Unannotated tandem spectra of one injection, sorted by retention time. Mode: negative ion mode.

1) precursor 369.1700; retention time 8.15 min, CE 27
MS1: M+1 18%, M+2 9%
[138.9993(414); 143.1056(366); 157.8331(649); 178.0018(356); 179.1619(359); 182.9890(392); 190.9919(314); 204.9878(301); 216.9886(342); 234.9811(457); 242.0796(365); 262.9645(491); 265.9926(307); 267.9497(367); 271.9745(335); 280.9843(344); 284.9781(446); 290.9843(721); 292.8524(315); 302.9845(344); 304.9449(355); 304.9978(382); 308.9968(423); 311.1577(793); 313.2206(360); 326.9888(398); 348.9940(492); 369.1715(9999)]

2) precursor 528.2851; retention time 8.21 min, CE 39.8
[168.0428(213); 224.0418(237); 224.0686(718); 242.0781(654); 251.1954(228); 253.2145(9999); 254.2178(2085); 255.2294(293); 299.0126(206); 302.9853(208); 314.9804(328); 346.9899(262); 364.9822(352); 448.2980(205)]

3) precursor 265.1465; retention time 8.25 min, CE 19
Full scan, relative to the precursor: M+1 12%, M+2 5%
[121.0207(236); 134.9978(200); 146.8693(191); 154.8676(168); 178.9599(222); 178.9921(240); 185.8491(229); 187.8682(252); 190.9646(180); 196.9762(117); 216.9770(143); 218.9884(314); 231.8374(109); 244.9815(179); 249.0019(51); 265.1467(9999)]

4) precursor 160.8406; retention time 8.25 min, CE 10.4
[117.0584(993); 118.0286(947); 118.8782(4284); 118.9906(3911); 142.9957(2754); 143.8634(1227); 160.8407(9999)]

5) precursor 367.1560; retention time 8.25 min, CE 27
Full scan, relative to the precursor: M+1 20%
[164.0711(503); 165.0873(481); 176.0473(852); 179.9900(630); 181.1466(452); 201.0039(548); 202.9891(562); 216.9821(593); 220.9612(435); 240.9759(685); 243.9903(453); 262.9930(893); 268.9797(436); 297.0505(371); 306.9800(904); 308.9907(583); 309.1761(1406); 311.1683(704); 316.9677(480); 318.9484(539); 322.9978(565); 326.9747(1443); 330.9808(404); 346.9295(568); 346.9630(539); 348.9558(569); 351.2492(437); 367.1571(9999)]

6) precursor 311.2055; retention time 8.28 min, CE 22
[138.8359(597); 140.8942(492); 144.8683(439); 149.0953(9999); 150.0983(2196); 183.0084(2387); 184.0009(541); 185.0052(511); 186.9988(451); 197.0259(3186); 198.0302(1020); 199.0335(655); 216.9879(939); 220.9832(724); 223.9995(499); 237.0927(447); 249.2201(2964); 250.1934(485); 250.2207(964); 252.9746(553); 264.9837(495); 267.2308(624); 269.9561(462); 293.0014(1018); 293.1594(530); 293.1863(832); 293.2111(2732); 294.2120(580)]

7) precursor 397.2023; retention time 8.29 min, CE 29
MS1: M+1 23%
[101.0227(1174); 166.1558(846); 179.0068(859); 180.9784(1102); 206.9867(932); 222.1221(589); 229.9909(1041); 254.9474(669); 259.0365(676); 275.0284(580); 290.9798(1233); 308.9783(559); 309.9821(611); 312.9915(698); 325.2223(729); 338.9845(1561); 339.9820(782); 340.9768(617); 358.9657(820); 358.9926(752); 359.0307(815); 376.9796(1311); 377.9965(853); 378.9636(1339); 378.9834(989); 380.9340(664); 380.9778(1128); 397.2041(9999)]

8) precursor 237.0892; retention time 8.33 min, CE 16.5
[101.0509(406); 106.9814(1384); 108.9916(467); 124.0076(693); 129.9992(217); 131.0016(350); 136.9466(222); 142.9904(329); 152.9952(207); 154.9005(348); 154.9153(158); 156.9110(146); 174.9165(357); 176.9720(217); 178.0854(134); 188.9812(236); 190.8716(225); 192.9409(197); 193.0622(280); 200.9566(213); 202.9091(281); 207.0768(112); 216.9629(177); 228.1985(50); 234.9913(143); 235.1144(51); 237.0885(9999)]

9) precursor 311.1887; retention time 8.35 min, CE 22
[137.0010(594); 149.0919(9999); 150.1001(2686); 183.0100(4099); 183.9977(706); 184.0166(1044); 185.0039(670); 197.0242(3430); 198.0022(585); 198.0313(2875); 199.0363(797); 200.0314(904); 201.9833(598); 211.0390(661); 230.9895(641); 231.9951(642); 239.0592(612); 244.9859(1145); 249.2178(5959); 251.2070(611); 252.9768(781); 254.9958(589); 293.2114(4125); 293.9868(652); 294.2133(778); 294.9778(1215); 295.1928(661); 295.2240(1219)]

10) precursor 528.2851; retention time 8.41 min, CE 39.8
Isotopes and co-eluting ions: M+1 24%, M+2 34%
[152.9951(314); 168.0406(651); 224.0676(1229); 242.0784(283); 253.2149(9999); 254.2178(1714); 255.2310(1208); 256.2349(362)]

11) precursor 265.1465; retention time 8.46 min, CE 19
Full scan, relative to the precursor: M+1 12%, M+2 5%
[121.0169(447); 124.0119(767); 140.9891(259); 142.9937(433); 144.8646(464); 161.0007(283); 162.9923(243); 164.0291(849); 181.0341(107); 185.8681(254); 190.9919(223); 191.1471(176); 195.9660(232); 198.9714(723); 199.0341(317); 216.9822(417); 218.9811(310); 221.0597(678); 222.0961(465); 223.1313(280); 227.0108(245); 228.9727(197); 239.0012(385); 248.9934(447); 249.0747(110); 265.1445(9999)]

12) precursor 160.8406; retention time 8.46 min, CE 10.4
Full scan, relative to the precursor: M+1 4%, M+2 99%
[100.9203(166); 114.9971(1216); 118.0288(1293); 160.8406(9999)]

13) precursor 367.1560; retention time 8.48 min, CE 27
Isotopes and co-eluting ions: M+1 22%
[116.9945(690); 129.0442(484); 165.0887(1222); 170.9520(893); 198.9941(732); 204.9880(770); 214.9977(715); 234.9805(516); 235.2041(525); 270.0167(456); 278.9863(795); 280.9345(510); 290.0109(610); 297.2003(506); 304.9824(765); 307.0102(457); 309.1559(497); 310.1546(518); 310.9461(547); 311.1662(3584); 312.1754(531); 326.9825(799); 328.9381(489); 328.9725(735); 339.9795(479); 348.9850(635); 351.2687(509); 367.1544(9999)]

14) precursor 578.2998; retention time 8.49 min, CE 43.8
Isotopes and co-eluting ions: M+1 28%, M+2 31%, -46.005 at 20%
[108.9897(341); 116.9914(333); 152.9941(1094); 168.0416(4184); 194.0571(359); 205.1928(658); 221.1170(597); 224.0672(2973); 225.0689(607); 231.2076(334); 239.1147(449); 242.0782(1476); 259.2079(332); 259.2419(1304); 260.2415(738); 285.1987(786); 303.2294(9999); 304.2308(1290); 305.2378(519); 306.0062(392); 325.9633(393); 339.0054(552); 352.9628(441); 374.9840(353); 382.9626(581); 396.9866(379); 404.9967(431); 429.9523(367)]

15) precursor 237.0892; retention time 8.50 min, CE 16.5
[101.9935(476); 106.9815(398); 108.9788(201); 114.9172(80); 116.9882(82); 120.9773(221); 121.0591(254); 124.0031(141); 130.8861(194); 152.9958(209); 154.9807(187); 164.9944(224); 167.9425(148); 170.9653(168); 170.9830(266); 190.9919(184); 193.0421(182); 193.0649(172); 194.9874(98); 196.9909(289); 202.9186(210); 210.9830(291); 211.0450(258); 216.9540(401); 216.9851(194); 218.9577(522); 220.8786(84); 237.0883(9999)]

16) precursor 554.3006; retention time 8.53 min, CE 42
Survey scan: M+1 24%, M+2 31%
[152.9913(278); 168.0415(285); 224.0675(597); 279.2311(9999); 280.2333(1465)]

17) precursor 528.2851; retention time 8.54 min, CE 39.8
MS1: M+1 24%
[152.9923(456); 168.0419(793); 224.0680(1483); 242.0751(348); 243.0829(251); 253.2145(9521); 254.2181(2256); 255.2305(9999); 256.2328(1571); 303.2323(595)]

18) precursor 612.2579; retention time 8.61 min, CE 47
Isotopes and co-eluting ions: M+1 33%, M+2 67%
[108.9899(3728); 196.9959(4489); 227.1809(3230); 248.9869(4272); 255.2293(7612); 266.9761(4453); 279.2339(9999); 280.2366(5590); 281.2137(3916); 285.1220(3386); 302.9815(3823); 314.9869(5146); 322.9860(3242); 331.0234(4118); 349.9972(4885); 350.9776(3545); 364.9848(6752); 366.9754(4445); 370.9844(5854); 388.9828(6474); 390.9809(6088); 394.9758(3547); 402.9769(3767); 406.9729(3828); 408.9871(4560); 410.9678(3281); 431.0373(3423); 436.9473(3901)]

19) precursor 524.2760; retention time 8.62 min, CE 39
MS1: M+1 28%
[121.1012(372); 140.0084(1348); 152.9763(360); 152.9946(884); 168.0381(554); 196.0359(1898); 202.9884(383); 214.0365(327); 219.1740(361); 224.0672(1081); 229.1895(289); 231.1327(276); 241.2173(807); 242.0791(604); 253.2151(9999); 268.0764(263); 283.2411(303); 302.9909(373); 303.2282(1959); 314.9811(350); 322.9972(300); 334.9749(411); 354.9946(319); 362.9684(353); 370.9971(276); 446.9864(459); 448.2881(342); 484.9711(315)]

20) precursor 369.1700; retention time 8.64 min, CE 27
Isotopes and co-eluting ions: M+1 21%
[116.9944(377); 166.9864(414); 183.0084(463); 183.9310(751); 219.9995(364); 225.0417(452); 228.9698(679); 240.0154(456); 240.9912(401); 250.9915(381); 266.9437(512); 278.9586(365); 281.9804(368); 283.9893(431); 288.9884(366); 291.0039(365); 302.9668(520); 311.1644(3523); 312.1534(888); 312.1695(788); 313.1607(452); 329.9756(378); 331.0385(425); 332.9681(502); 351.0042(438); 352.0132(378); 352.9710(578); 369.1709(9999)]

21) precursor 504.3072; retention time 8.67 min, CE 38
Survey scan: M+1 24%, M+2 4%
[152.9931(319); 168.0426(340); 224.0654(818); 242.0604(203); 279.2314(9999); 280.2343(1926); 281.2380(250)]

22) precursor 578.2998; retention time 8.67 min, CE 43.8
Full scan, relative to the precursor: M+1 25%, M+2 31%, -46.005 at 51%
[106.0186(674); 152.9937(2030); 155.1050(258); 164.1500(245); 168.0392(1594); 168.1169(288); 169.0246(551); 177.1618(301); 191.1078(238); 205.1648(353); 205.1859(693); 206.1867(341); 224.0319(352); 224.0670(3318); 225.0690(467); 242.0803(1395); 259.2152(496); 259.2404(1019); 260.2468(362); 285.1813(262); 285.2177(423); 303.2306(9999); 304.2341(1701); 305.2438(366); 354.9591(283); 356.9783(241); 360.9745(343); 387.0015(253)]

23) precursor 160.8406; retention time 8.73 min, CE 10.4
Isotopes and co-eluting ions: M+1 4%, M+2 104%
[114.0008(4402); 118.0104(1505); 118.0287(9999); 120.9872(1341); 141.0173(1138); 142.9973(1083)]

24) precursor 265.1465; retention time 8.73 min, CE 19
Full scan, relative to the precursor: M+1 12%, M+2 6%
[113.0103(337); 123.0031(630); 136.0185(460); 147.0058(471); 150.8601(271); 151.0308(378); 152.9755(549); 152.9937(1290); 156.9895(607); 167.1089(862); 178.9925(283); 180.1591(316); 185.8728(247); 190.9919(514); 192.9817(299); 194.0987(325); 198.9506(467); 202.9934(595); 204.9981(391); 206.9871(496); 211.0035(283); 216.9795(599); 221.0077(370); 226.9855(284); 244.9795(1033); 245.9849(332); 247.9889(289); 265.1437(9999)]

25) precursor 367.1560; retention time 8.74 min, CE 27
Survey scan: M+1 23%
[116.9866(738); 141.1258(589); 145.0888(632); 165.0843(798); 175.0363(530); 182.0522(567); 183.0106(657); 194.9777(687); 197.0008(837); 206.9856(951); 240.9878(1069); 244.8994(545); 254.1838(650); 255.2287(652); 263.9917(640); 266.9933(663); 291.0005(832); 305.2682(558); 311.1662(3728); 312.2430(560); 323.1905(541); 328.9808(655); 329.9373(535); 330.9719(544); 340.9435(886); 346.9858(566); 348.9749(655); 367.1548(9999)]

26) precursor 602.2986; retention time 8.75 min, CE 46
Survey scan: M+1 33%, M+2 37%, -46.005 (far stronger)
[135.1179(1031); 152.9929(3393); 158.9858(1052); 161.1298(1260); 168.0398(5698); 182.9872(1044); 193.1157(1210); 203.1088(1079); 224.0662(9999); 225.0682(1487); 229.1910(1521); 242.0726(3247); 254.9789(1030); 257.0193(1266); 283.2396(4416); 284.2136(1099); 300.9852(987); 327.2354(1680); 329.2495(1173); 349.9618(951); 352.9892(1348); 354.9721(1117); 366.9733(922); 368.9765(1909); 390.9807(1388); 392.9658(1123); 407.9730(1188); 430.9834(1063)]

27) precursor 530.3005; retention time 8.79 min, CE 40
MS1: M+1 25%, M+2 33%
[152.9945(251); 224.0677(696); 242.0794(232); 255.2317(9999); 255.3109(261); 256.2344(1756)]

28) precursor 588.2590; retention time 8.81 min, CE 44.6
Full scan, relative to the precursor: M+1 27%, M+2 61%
[113.0226(1019); 149.0929(1069); 149.1263(944); 152.9962(2558); 154.8910(1165); 156.8839(1221); 168.0431(3711); 205.1863(892); 224.0451(2600); 224.0665(4946); 229.9879(1092); 232.2139(929); 238.9801(886); 242.0741(1789); 253.0912(898); 255.2307(2478); 259.2360(3147); 288.9882(962); 301.2000(983); 303.2308(9999); 304.2340(2394); 305.2131(837); 305.2461(2013); 314.9821(1169); 320.9872(1088); 322.9973(954); 346.9796(961); 510.9231(972)]

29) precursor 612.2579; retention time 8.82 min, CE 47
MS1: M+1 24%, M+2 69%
[115.0316(3713); 168.9720(3508); 180.9865(2866); 220.9817(3354); 226.1125(2719); 252.9827(2763); 255.2289(3266); 279.2315(9999); 282.9846(5898); 291.9719(6093); 314.9927(3510); 316.9854(3806); 320.0064(2932); 344.9827(2810); 350.9566(2988); 357.9843(4162); 364.9610(4936); 370.9908(4619); 372.9862(3000); 376.2152(3586); 378.9557(4250); 388.9847(2717); 390.9929(2905); 406.9922(3535); 408.9872(2903); 428.9768(3042); 458.0620(3457); 474.9478(3159)]

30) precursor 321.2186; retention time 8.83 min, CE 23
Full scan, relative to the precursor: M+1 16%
[149.0940(658); 170.0029(608); 177.0274(609); 178.9940(1023); 183.0092(1999); 184.0181(1016); 192.9890(1092); 197.0246(6840); 197.9992(724); 198.0332(3808); 209.0879(2761); 211.0434(678); 212.0517(770); 213.9738(593); 214.9621(765); 217.9781(920); 237.9849(611); 239.0658(704); 256.9839(610); 260.1868(956); 265.0816(951); 280.9802(1000); 282.9800(1564); 302.9846(1012); 304.2349(600); 304.9608(762); 304.9821(742); 321.2159(9999)]

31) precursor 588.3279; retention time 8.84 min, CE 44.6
[152.9935(3647); 154.8977(2842); 168.0423(3039); 215.0083(1616); 217.0100(1220); 224.0675(6049); 242.0807(1384); 255.2294(2929); 256.2194(1627); 256.2364(1337); 259.2414(1460); 286.9783(1192); 303.2244(9999); 304.2328(2479); 305.2452(5883); 306.9857(1489); 320.9831(2116); 323.0104(1339); 326.9552(1125); 340.9950(1164); 342.9769(2361); 350.9576(1115); 352.9790(1132); 360.9874(1131); 377.9829(1532); 390.9919(1217); 392.9724(1144); 394.9690(1127)]

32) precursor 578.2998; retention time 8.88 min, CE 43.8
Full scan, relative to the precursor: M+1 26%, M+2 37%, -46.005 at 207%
[114.0679(393); 122.9812(914); 137.1097(506); 149.1301(509); 152.9962(1128); 168.0423(2086); 169.0401(444); 175.1884(352); 196.1414(435); 205.1920(416); 224.0674(5004); 225.0718(1000); 232.2189(374); 242.0844(615); 243.0866(437); 256.9702(362); 259.1916(491); 259.2344(510); 260.2446(442); 261.2487(464); 287.2378(752); 303.1678(506); 303.2307(9999); 304.2314(2961); 305.2170(920); 305.2465(3623); 306.2404(929); 326.0141(438)]

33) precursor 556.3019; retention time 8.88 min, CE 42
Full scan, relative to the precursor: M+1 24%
[129.0609(285); 152.9971(307); 168.0395(452); 224.0399(237); 224.0662(1714); 261.2269(212); 279.2300(9999); 280.2349(3164); 281.1982(524); 281.2451(6440); 282.2291(622); 282.2481(1488); 283.2452(338)]

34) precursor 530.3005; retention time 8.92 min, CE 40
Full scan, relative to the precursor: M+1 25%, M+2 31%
[152.9923(217); 168.0417(256); 224.0673(939); 255.2312(9999); 255.3133(367); 256.2356(1628); 257.2402(208)]

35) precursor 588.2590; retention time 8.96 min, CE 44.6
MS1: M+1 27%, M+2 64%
[130.9922(2272); 152.9911(4270); 154.0957(2334); 168.0439(5883); 170.9835(2207); 171.0099(1717); 224.0690(9154); 242.0784(2496); 242.9796(2367); 255.2334(9999); 256.2314(1771); 273.0074(1592); 284.9955(1583); 292.9836(1567); 303.2291(7382); 304.1718(1737); 304.2401(2707); 305.2047(2746); 305.2448(9667); 306.2489(3095); 314.9763(1706); 364.9218(2073); 365.0071(1859); 366.9262(2944); 420.9886(1617); 461.0049(1597); 480.2887(2046); 518.2085(1605)]

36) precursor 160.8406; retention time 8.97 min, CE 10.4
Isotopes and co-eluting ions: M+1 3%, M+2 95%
[118.0130(9999); 118.0284(4353); 118.1005(786); 133.9801(9942); 143.8609(7951)]

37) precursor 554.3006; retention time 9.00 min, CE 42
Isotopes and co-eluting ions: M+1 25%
[152.9943(583); 168.0388(449); 224.0677(1257); 242.0788(398); 279.2318(9999); 280.2346(2149); 281.2465(5571); 282.2489(841)]

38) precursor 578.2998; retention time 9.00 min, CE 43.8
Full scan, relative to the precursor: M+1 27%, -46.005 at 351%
[105.0706(378); 134.9834(342); 152.9902(1388); 153.0918(327); 168.0405(2436); 169.0466(645); 171.0109(543); 191.1041(506); 201.1096(337); 205.1938(956); 206.1669(400); 224.0485(1592); 224.0677(4177); 225.0692(826); 229.1894(393); 231.2082(849); 242.0803(1017); 259.2418(1465); 285.2134(505); 303.2300(9999); 303.2701(585); 304.2093(776); 304.2346(1905); 305.2460(8905); 306.2478(2231); 342.9169(344); 521.1080(459); 542.3653(399)]

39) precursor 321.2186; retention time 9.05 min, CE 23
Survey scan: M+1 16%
[108.9861(558); 119.0244(579); 123.0053(586); 133.0623(853); 138.9815(972); 141.0349(849); 170.0025(712); 171.0058(633); 183.0092(7621); 186.0013(754); 195.0069(757); 196.9914(1032); 197.0224(4072); 198.0307(1479); 209.0573(1205); 209.0915(3530); 216.9855(1521); 226.9745(820); 240.9809(559); 251.9739(658); 252.9699(733); 256.9863(1018); 282.9807(825); 284.9964(1450); 300.9749(611); 302.9794(957); 307.1392(584); 321.2173(9999)]

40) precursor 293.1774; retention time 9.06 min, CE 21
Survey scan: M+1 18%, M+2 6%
[111.0092(300); 116.9871(293); 135.0293(457); 141.0053(296); 155.1032(352); 170.9885(389); 180.9780(283); 182.9836(266); 183.0009(356); 193.1344(339); 193.1493(325); 198.0094(365); 203.0536(349); 214.9890(529); 216.9834(265); 218.9789(691); 226.9892(866); 234.9970(418); 237.0891(1409); 242.9851(407); 253.9951(553); 263.0589(597); 266.9728(382); 266.9877(726); 274.9485(458); 276.9867(277); 277.0252(271); 293.1749(9999)]

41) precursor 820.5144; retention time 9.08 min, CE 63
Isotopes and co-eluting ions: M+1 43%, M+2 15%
[183.0102(925); 197.0250(269); 325.1819(9999); 326.1837(3015); 327.1753(537)]

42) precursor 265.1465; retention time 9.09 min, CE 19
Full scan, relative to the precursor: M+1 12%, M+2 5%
[112.9844(528); 116.9944(430); 119.0156(559); 135.0050(665); 140.9896(1186); 141.8670(791); 145.0239(403); 147.0052(955); 170.9562(781); 178.9927(616); 179.0675(464); 179.9771(696); 194.0920(657); 194.9825(420); 197.9983(729); 198.9604(553); 200.9991(983); 205.0028(684); 206.9768(735); 207.9814(882); 216.9884(880); 217.0083(1118); 218.9883(495); 229.0084(474); 244.9226(832); 244.9853(864); 246.9864(980); 265.1478(9999)]

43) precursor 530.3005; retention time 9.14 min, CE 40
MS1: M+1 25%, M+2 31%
[168.0419(223); 224.0674(697); 255.2312(9999); 256.2351(1664)]

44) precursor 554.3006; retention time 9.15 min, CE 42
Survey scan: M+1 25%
[152.9944(488); 168.0417(679); 224.0671(1472); 225.0711(217); 242.0786(293); 279.2313(5414); 280.2349(1334); 281.2473(9999); 282.2500(1301)]

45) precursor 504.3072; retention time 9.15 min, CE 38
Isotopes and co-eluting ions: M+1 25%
[152.9953(652); 168.0409(833); 224.0654(1494); 225.0687(269); 241.1784(461); 242.0788(401); 265.1780(337); 279.1888(748); 279.2304(4589); 280.2335(1209); 281.2458(9999); 282.2478(2027); 463.3586(222)]

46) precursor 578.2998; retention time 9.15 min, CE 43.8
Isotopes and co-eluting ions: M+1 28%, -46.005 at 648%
[125.0592(205); 152.9890(329); 168.0422(1104); 205.1901(603); 224.0670(2522); 225.0739(534); 242.0787(541); 259.2435(330); 303.2323(4087); 304.2313(574); 305.2469(9999); 306.2475(2649); 307.2614(352); 477.9723(235)]

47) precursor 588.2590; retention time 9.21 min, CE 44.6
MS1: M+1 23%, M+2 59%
[124.1201(948); 130.9927(1802); 152.9716(1286); 152.9929(1426); 168.0137(951); 168.0406(2120); 169.0035(1487); 213.0011(949); 224.0328(984); 224.0674(2320); 251.9810(1076); 255.1792(1114); 255.2312(3591); 256.2366(1155); 289.0160(1128); 291.0029(1467); 303.1843(1792); 303.2339(3381); 305.1928(1241); 305.2457(9999); 306.2438(3750); 328.9815(984); 331.2596(1141); 346.9832(1072); 367.0136(1120); 392.9726(927); 398.9883(1071); 433.9838(994)]

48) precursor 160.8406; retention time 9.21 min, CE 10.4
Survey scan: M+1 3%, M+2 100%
[117.9987(711); 118.0282(2217); 119.0294(1487); 122.9896(2259); 123.0028(1189); 142.8682(654); 160.8424(9999)]

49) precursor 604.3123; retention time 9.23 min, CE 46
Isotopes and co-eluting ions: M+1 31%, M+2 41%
[108.9004(3859); 108.9893(1489); 110.8973(3396); 121.0947(1918); 134.9851(1485); 152.9952(6938); 168.0412(7250); 176.9920(1566); 203.0853(1878); 224.0681(9999); 242.0798(3310); 252.9864(2152); 255.2238(1622); 285.2566(4392); 321.9841(1673); 329.2436(5937); 330.2441(1305); 331.2173(1581); 331.2628(6894); 332.2629(1694); 332.9986(1853); 364.9744(1680); 382.9698(1340); 400.0021(1295); 400.9424(1310); 407.0043(1636); 440.9964(1257); 468.9639(1711)]

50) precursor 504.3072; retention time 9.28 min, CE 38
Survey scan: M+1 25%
[152.9931(447); 168.0435(990); 209.1542(214); 224.0685(1161); 241.1794(431); 242.0772(228); 265.1754(267); 279.2317(2181); 280.2328(435); 281.2471(9999); 282.2510(1974); 283.2622(417)]

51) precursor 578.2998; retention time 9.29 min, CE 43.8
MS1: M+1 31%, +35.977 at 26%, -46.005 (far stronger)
[138.8789(272); 152.9963(892); 168.0225(291); 168.0416(1177); 224.0664(2452); 242.0768(342); 285.2218(306); 303.2292(2079); 304.2080(217); 304.2354(635); 305.2468(9999); 306.2494(2021); 307.2494(279); 352.9814(246)]

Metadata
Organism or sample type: Homo sapiens
MS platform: Agilent 6550 QTOF
Study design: Case-control metabolomics of follicular fluid from women undergoing IVF, comparing women with unexplained infertility to controls whose male partners had abnormal semen parameters. Samples were analysed by HILIC and reversed-phase LC-MS/MS in positive and negative modes.
Material: follicular fluid
Method: RPLC negative mode
Sample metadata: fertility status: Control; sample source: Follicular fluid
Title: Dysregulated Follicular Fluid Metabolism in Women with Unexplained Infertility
